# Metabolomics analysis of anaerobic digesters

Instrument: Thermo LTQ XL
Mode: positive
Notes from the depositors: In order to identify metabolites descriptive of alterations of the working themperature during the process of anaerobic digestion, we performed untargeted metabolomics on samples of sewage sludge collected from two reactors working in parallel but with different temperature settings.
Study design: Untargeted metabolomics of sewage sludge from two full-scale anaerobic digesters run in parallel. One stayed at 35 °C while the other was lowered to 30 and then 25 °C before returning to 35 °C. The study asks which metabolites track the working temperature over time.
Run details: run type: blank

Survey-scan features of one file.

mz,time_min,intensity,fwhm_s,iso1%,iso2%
222.005,10.75,2.4e4,21,-,-
202.969,10.75,2.0e4,8,-,-
346.051,10.75,2.0e4,29,-,-
186.995,10.75,1.9e4,4,-,-
180.987,10.75,1.4e4,15,-,-
79.991,10.75,1.2e4,7,-,-
610.179,10.75,1.1e4,6,-,-
82.026,10.75,6.6e3,5,-,-
463.302,10.77,2.6e4,12,-,-
286.129,10.77,2.2e4,16,-,-
262.981,10.77,2.2e4,22,-,-
286.099,10.77,2.1e4,41,-,-
286.136,10.77,8.3e3,7,-,-
96.921,10.78,1.7e4,41,-,-
459.137,10.78,1.4e4,14,-,-
330.078,10.78,1.3e4,21,-,-
305.087,10.80,1.0e4,21,-,-
568.331,10.80,9.0e3,9,-,-
590.425,10.80,8.6e3,10,-,-
308.089,10.80,8.2e3,8,-,-
155.154,10.80,5.5e3,4,-,-
104.992,10.81,2.3e5,15,-,-
241.049,10.81,8.1e3,7,-,-
288.121,10.83,1.2e4,13,-,-
451.149,10.83,1.1e4,15,-,-
105.042,10.84,2.6e4,17,-,-
594.204,10.84,1.3e4,37,-,-
354.941,10.84,6.9e3,4,-,-
268.097,10.86,4.0e4,15,-,-
324.077,10.86,1.9e4,10,-,-
524.306,10.86,9.6e3,15,-,-
60.057,10.87,1.0e4,12,-,-
411.321,10.87,8.3e3,18,-,-
165.109,10.89,1.4e5,12,-,-
286.044,10.89,1.1e4,38,-,-
186.995,10.89,8.5e3,5,-,-
306.264,10.89,7.8e3,10,-,-
124.095,10.90,1.4e4,30,-,-
444.019,10.90,1.2e4,10,-,-
294.919,10.90,6.7e3,11,-,-
263.178,10.92,2.0e4,15,-,-
64.016,10.92,1.1e4,18,-,-
118.086,10.93,2.1e5,9,-,-
176.139,10.93,1.4e5,15,-,-
174.886,10.93,2.5e4,12,-,-
281.189,10.93,1.9e4,9,-,-
164.102,10.93,1.9e4,5,-,-
153.090,10.93,1.3e4,18,-,-
406.072,10.93,1.1e4,14,-,-
140.001,10.94,8.6e4,5,-,-
158.912,10.94,5.0e4,8,-,-
449.216,10.94,4.6e4,14,-,-
133.027,10.94,1.4e4,9,-,-
274.274,10.94,1.2e4,28,-,-
146.099,10.94,1.1e4,24,-,-
193.144,10.94,9.5e3,12,-,-
164.140,10.94,9.2e3,9,-,-
309.099,10.96,5.5e4,13,-,-
289.113,10.96,2.1e4,21,-,-
218.974,10.96,1.9e4,13,-,-
286.095,10.96,1.8e4,5,-,-
330.337,10.96,1.1e4,4,-,-
378.321,10.96,9.1e3,5,-,-
141.113,10.96,6.5e3,12,-,-
165.109,10.97,2.2e5,6,6,-
246.206,10.97,3.7e4,41,-,-
310.092,10.97,3.7e4,29,-,-
346.163,10.97,3.2e4,14,-,-
117.113,10.97,2.1e4,13,-,-
146.094,10.97,1.9e4,14,-,-
214.083,10.97,1.1e4,72,-,-
196.868,10.97,1.1e4,12,-,-
459.137,10.97,1.1e4,11,-,-
180.894,10.97,1.0e4,7,-,-
467.622,10.97,1.0e4,8,-,-
237.969,10.97,8.2e3,15,-,-
177.142,10.97,8.0e3,6,-,-
464.306,10.97,6.6e3,6,-,-
101.071,10.99,6.3e4,74,-,-
80.993,10.99,1.5e4,24,-,-
590.424,11.00,8.8e3,12,-,-
458.635,11.02,2.3e4,17,-,-
242.087,11.02,1.9e4,25,-,-
269.100,11.02,1.7e4,37,-,-
144.982,11.02,9.6e3,20,-,-
256.964,11.02,7.9e3,19,-,-
123.091,11.05,3.3e5,58,-,-
105.042,11.08,1.7e4,19,-,-
262.201,11.08,1.3e4,13,-,-
455.347,11.08,1.2e4,74,-,-
130.058,11.08,8.2e3,8,-,-
77.004,11.08,7.8e3,11,-,-
480.279,11.08,6.4e3,4,-,-
302.305,11.08,5.8e3,4,-,-
104.992,11.11,5.7e4,12,-,-
81.988,11.11,4.9e4,12,-,-
204.016,11.11,1.1e4,30,-,-
199.180,11.11,9.2e3,10,-,-
382.028,11.14,1.9e4,7,-,-
270.093,11.14,1.2e4,29,-,-
324.059,11.14,1.1e4,4,-,-
66.149,11.14,1.0e4,132,-,-
207.159,11.14,7.9e3,12,-,-
286.120,11.15,7.5e4,26,-,-
164.107,11.15,6.3e4,11,-,-
286.106,11.15,5.6e4,7,-,-
309.098,11.15,4.0e4,20,-,-
286.097,11.15,2.1e4,45,-,-
288.120,11.15,1.4e4,7,-,-
285.973,11.15,1.4e4,152,-,-
402.047,11.15,9.7e3,24,-,-
328.065,11.15,9.6e3,14,-,-
459.992,11.15,6.9e3,7,-,-
60.057,11.18,6.6e3,10,-,-
198.185,11.20,2.5e4,12,-,-
166.113,11.20,1.3e4,6,-,-
286.089,11.20,1.2e4,6,-,-
94.929,11.20,9.6e3,5,-,-
158.984,11.20,7.1e3,5,-,-
164.119,11.21,1.4e4,13,-,-
568.331,11.21,1.1e4,24,-,-
164.121,11.21,9.7e3,4,-,-
164.122,11.21,8.2e3,12,-,-
199.180,11.21,6.9e3,6,-,-
156.042,11.21,6.9e3,5,-,-
268.098,11.23,3.6e4,9,-,-
274.274,11.23,1.4e4,7,-,-
286.254,11.23,1.3e4,81,-,-
114.894,11.23,6.3e3,6,-,-
571.220,11.24,1.8e4,19,-,-
255.599,11.24,6.9e3,16,-,-
365.157,11.26,9.6e3,11,-,-
480.279,11.26,7.9e3,7,-,-
165.116,11.26,7.6e3,8,-,-
406.073,11.27,7.7e3,7,-,-
98.975,11.29,1.1e4,9,-,-
155.154,11.29,1.0e4,7,-,-
124.095,11.30,1.4e4,11,-,-
324.075,11.32,2.8e4,22,-,-
270.093,11.32,1.1e4,4,-,-
281.189,11.32,8.3e3,7,-,-
207.159,11.32,6.5e3,4,-,-
146.093,11.33,1.7e4,28,-,-
105.042,11.33,1.4e4,14,-,-
286.101,11.35,3.3e4,23,-,-
286.127,11.35,2.7e4,21,-,-
384.082,11.35,2.3e4,11,-,-
183.047,11.35,1.7e4,46,-,-
370.295,11.35,1.1e4,59,-,-
193.143,11.36,7.8e3,8,-,-
158.986,11.38,7.7e3,6,-,-
601.189,11.38,7.5e3,8,-,-
266.157,11.38,7.4e3,9,-,-
288.110,11.39,2.9e5,174,-,-
309.099,11.39,3.3e4,12,-,-
286.135,11.39,1.2e4,14,-,-
327.070,11.39,1.1e4,35,-,-
267.172,11.39,7.5e3,5,-,-
354.942,11.41,8.9e3,9,-,-
80.993,11.44,1.8e4,21,-,-
311.096,11.44,1.0e4,47,-,-
378.321,11.44,8.2e3,7,-,-
326.067,11.45,9.0e4,34,-,-
180.978,11.45,2.5e4,8,-,-
269.100,11.45,1.4e4,12,-,-
411.321,11.45,7.0e3,14,-,-
164.107,11.46,4.8e4,17,-,-
324.060,11.46,2.0e4,36,-,-
104.107,11.46,1.8e4,40,-,-
164.099,11.46,1.0e4,10,-,-
151.096,11.46,9.9e3,36,-,-
284.085,11.46,8.3e3,23,-,-
139.991,11.46,6.1e3,22,-,-
435.250,11.48,2.4e4,12,26,-
309.098,11.48,2.3e4,5,-,-
194.117,11.48,1.8e4,27,-,-
268.082,11.48,1.2e4,12,-,-
391.224,11.48,9.1e3,14,-,-
288.117,11.49,4.3e4,55,-,-
324.075,11.49,3.9e4,9,-,-
324.062,11.49,2.5e4,21,-,-
286.091,11.49,1.3e4,14,-,-
290.106,11.49,1.2e4,11,-,-
286.137,11.49,1.1e4,16,-,-
166.114,11.49,8.3e3,13,-,-
326.067,11.51,1.0e5,10,-,-
104.992,11.51,1.7e4,25,-,-
270.094,11.51,9.9e3,11,-,-
286.084,11.51,9.2e3,15,-,-
354.940,11.51,8.9e3,7,-,-
286.139,11.51,8.1e3,13,-,-
254.157,11.51,7.2e3,6,-,-
193.142,11.51,6.9e3,4,-,-
286.105,11.52,5.8e4,22,-,-
288.121,11.52,1.2e4,4,-,-
158.984,11.54,5.9e3,5,-,-
268.097,11.55,3.0e4,12,-,-
286.093,11.57,1.3e4,9,-,-
114.893,11.57,7.2e3,13,-,-
77.071,11.60,1.5e4,28,-,-
286.183,11.60,1.1e4,27,-,-
164.140,11.60,8.7e3,20,-,-
198.950,11.60,8.3e3,8,-,-
362.026,11.61,2.3e4,39,-,-
104.107,11.61,2.2e4,71,-,-
305.087,11.61,1.5e4,29,-,-
406.202,11.61,8.0e3,5,-,-
290.106,11.61,5.6e3,7,-,-
164.113,11.63,4.4e4,13,-,-
391.284,11.63,1.0e4,57,-,-
60.045,11.63,9.4e3,4,-,-
459.136,11.63,9.2e3,8,-,-
286.107,11.64,7.3e4,8,-,-
611.172,11.64,1.8e4,37,-,-
286.044,11.64,1.3e4,34,-,-
406.072,11.64,9.2e3,20,-,-
207.159,11.64,9.0e3,34,-,-
122.964,11.64,8.5e3,7,-,-
168.122,11.64,6.5e3,12,-,-
309.098,11.67,2.2e4,13,-,-
610.178,11.67,2.0e4,26,-,-
553.209,11.67,1.6e4,32,-,-
266.157,11.67,7.8e3,14,-,-
193.142,11.67,6.5e3,7,-,-
137.943,11.69,6.9e3,13,-,-
289.113,11.70,2.4e4,40,-,-
327.071,11.70,1.1e4,8,-,-
281.189,11.70,7.1e3,5,-,-
64.015,11.72,3.4e5,4,-,-
212.087,11.72,3.5e4,78,-,-
398.002,11.72,2.3e4,91,-,-
77.004,11.72,5.9e3,14,-,-
270.100,11.73,5.9e3,8,-,-
286.102,11.75,1.9e4,10,-,-
204.016,11.75,1.3e4,14,-,-
193.145,11.75,9.3e3,5,-,-
268.098,11.76,3.3e4,13,-,-
480.280,11.76,1.7e4,12,-,-
94.929,11.76,1.3e4,27,-,-
164.120,11.76,7.6e3,9,-,-
324.061,11.78,2.5e4,30,-,-
165.116,11.78,8.4e3,7,-,-
123.091,11.79,2.5e5,10,-,-
59.061,11.79,1.5e4,23,-,-
324.076,11.81,3.2e4,12,-,-
214.084,11.82,1.2e4,21,-,-
277.104,11.84,9.3e3,36,-,-
345.170,11.85,3.6e4,65,-,-
345.166,11.85,1.5e4,8,-,-
234.917,11.85,1.4e4,42,-,-
287.122,11.85,1.2e4,9,-,-
144.982,11.85,8.1e3,19,-,-
114.091,11.87,1.5e4,25,-,-
467.622,11.87,1.2e4,23,-,-
467.124,11.87,1.2e4,53,-,-
286.089,11.87,1.2e4,8,-,-
77.004,11.87,8.3e3,7,-,-
237.979,11.88,9.6e3,22,-,-
222.005,11.90,1.4e4,20,-,-
199.180,11.90,1.1e4,22,-,-
609.175,11.91,8.2e4,69,-,-
523.302,11.91,4.9e4,184,-,-
164.106,11.91,4.6e4,15,-,-
466.622,11.91,2.7e4,35,-,-
114.892,11.91,1.4e4,21,-,-
269.099,11.91,1.3e4,27,-,-
288.121,11.91,1.2e4,20,-,-
198.950,11.91,1.1e4,10,-,-
391.224,11.91,1.1e4,18,-,-
153.090,11.91,8.5e3,4,-,-
146.099,11.91,8.4e3,5,-,-
123.091,11.93,3.5e5,12,-,-
268.103,11.93,5.0e4,110,-,-
324.076,11.93,3.7e4,6,-,-
458.636,11.93,1.8e4,7,-,-
328.064,11.93,1.0e4,21,-,-
164.104,11.94,2.2e4,10,-,-
455.348,11.94,1.3e4,35,-,-
463.303,11.94,1.1e4,9,-,-
233.078,11.94,9.8e3,12,-,-
306.264,11.96,1.0e4,34,-,-
274.274,11.96,9.4e3,20,-,-
174.886,11.96,9.2e3,13,-,-
165.109,11.97,1.6e5,20,-,-
178.125,11.97,3.9e4,64,-,-
286.129,11.97,2.0e4,54,-,-
354.941,11.97,1.3e4,43,-,-
284.084,11.97,1.3e4,17,-,-
83.060,11.99,8.9e3,26,-,-
139.991,11.99,6.8e3,5,-,-
612.357,12.00,9.0e3,10,-,-
104.107,12.01,1.7e4,12,-,-
266.157,12.01,8.0e3,16,-,-
61.047,12.01,7.3e3,5,-,-
146.093,12.03,2.2e4,20,-,-
158.985,12.03,1.4e4,9,-,-
391.284,12.03,1.2e4,17,-,-
114.893,12.03,9.3e3,6,-,-
286.106,12.04,5.6e4,14,-,-
138.938,12.04,5.5e4,86,-,-
286.121,12.04,4.7e4,33,-,-
243.287,12.04,1.2e4,53,-,-
370.295,12.04,9.2e3,28,-,-
194.635,12.04,8.5e3,124,-,-
164.103,12.06,2.3e4,25,-,-
568.331,12.06,1.5e4,127,-,-
399.999,12.06,1.4e4,8,-,-
268.082,12.06,1.2e4,15,-,-
256.964,12.06,1.2e4,10,-,-
324.052,12.06,1.0e4,13,-,-
382.029,12.06,9.1e3,12,-,-
507.328,12.06,8.7e3,32,-,-
123.091,12.07,2.6e5,4,-,-
309.099,12.07,2.1e4,20,-,-
286.092,12.07,1.2e4,10,-,-
324.075,12.09,3.2e4,34,-,-
553.208,12.09,1.3e4,14,-,-
104.992,12.10,1.3e4,10,-,-
286.107,12.12,3.7e4,8,-,-
284.084,12.12,1.1e4,20,-,-
164.103,12.13,1.8e4,12,-,-
467.622,12.15,1.6e4,7,-,-
414.321,12.15,1.3e4,24,-,-
104.992,12.15,1.1e4,10,-,-
165.109,12.16,1.4e5,8,-,-
164.106,12.16,5.0e4,18,-,-
268.097,12.16,4.9e4,7,25,-
288.117,12.16,4.2e4,37,-,-
146.099,12.16,9.5e3,10,-,-
109.076,12.16,8.7e3,10,-,-
330.337,12.16,7.2e3,9,-,-
228.744,12.16,6.4e3,5,-,-
123.091,12.18,3.2e5,19,-,-
321.131,12.18,1.1e4,20,-,-
326.067,12.19,9.2e4,10,16,-
311.096,12.19,1.1e4,16,-,-
287.121,12.21,9.7e3,7,-,-
612.358,12.21,8.6e3,12,-,-
158.983,12.21,7.5e3,9,-,-
193.141,12.22,1.1e4,11,-,-
286.183,12.22,9.6e3,8,-,-
268.086,12.22,8.7e3,9,-,-
77.004,12.22,8.4e3,8,-,-
274.274,12.24,1.2e4,16,-,-
266.157,12.24,8.0e3,7,-,-
655.382,12.25,7.6e3,8,-,-
286.106,12.27,4.8e4,13,-,-
435.250,12.27,2.8e4,41,-,-
286.137,12.27,1.4e4,5,-,-
286.135,12.27,1.3e4,5,-,-
286.254,12.27,1.1e4,72,-,-
402.046,12.28,1.6e4,21,-,-
214.083,12.28,1.2e4,30,-,-
158.984,12.28,9.3e3,32,-,-
422.045,12.28,8.4e3,12,-,-
114.893,12.30,1.3e4,12,-,-
237.978,12.30,1.2e4,10,-,-
277.105,12.30,9.7e3,9,-,-
165.109,12.33,1.5e5,12,-,-
324.062,12.33,2.6e4,11,-,-
59.061,12.34,1.7e4,14,-,-
326.067,12.36,9.6e4,40,-,-
288.121,12.36,1.9e4,7,-,-
94.929,12.36,1.3e4,14,-,-
286.044,12.36,1.1e4,26,-,-
263.178,12.36,8.5e3,16,-,-
436.254,12.36,8.2e3,15,-,-
419.277,12.36,8.0e3,7,-,-
286.183,12.37,1.2e4,13,-,-
105.042,12.37,9.9e3,12,-,-
270.094,12.37,8.7e3,11,-,-
324.050,12.37,8.4e3,4,-,-
378.322,12.37,7.7e3,8,-,-
64.015,12.39,2.5e5,30,-,-
117.113,12.39,1.2e4,21,-,-
164.140,12.39,1.0e4,26,-,-
655.382,12.39,9.4e3,7,-,-
411.321,12.40,9.1e3,5,-,-
69.044,12.40,7.0e3,7,-,-
364.091,12.41,4.3e4,110,-,-
330.336,12.41,1.6e4,9,-,-
302.305,12.41,9.4e3,8,-,-
269.102,12.41,9.2e3,5,-,-
122.964,12.41,7.7e3,17,-,-
83.060,12.41,7.4e3,4,-,-
309.099,12.43,1.7e4,21,-,-
480.279,12.43,1.4e4,44,-,-
286.100,12.44,1.9e4,14,-,-
610.178,12.44,1.7e4,29,-,-
222.152,12.44,1.7e4,27,-,-
114.091,12.44,1.3e4,25,-,-
287.121,12.44,1.0e4,8,-,-
286.101,12.46,1.8e4,10,-,-
324.060,12.46,1.5e4,15,-,-
166.113,12.46,1.1e4,53,-,-
112.896,12.47,3.3e4,8,-,-
422.046,12.47,5.2e3,6,-,-
146.093,12.49,2.3e4,6,-,-
60.057,12.49,8.4e3,5,-,-
114.893,12.49,7.4e3,9,-,-
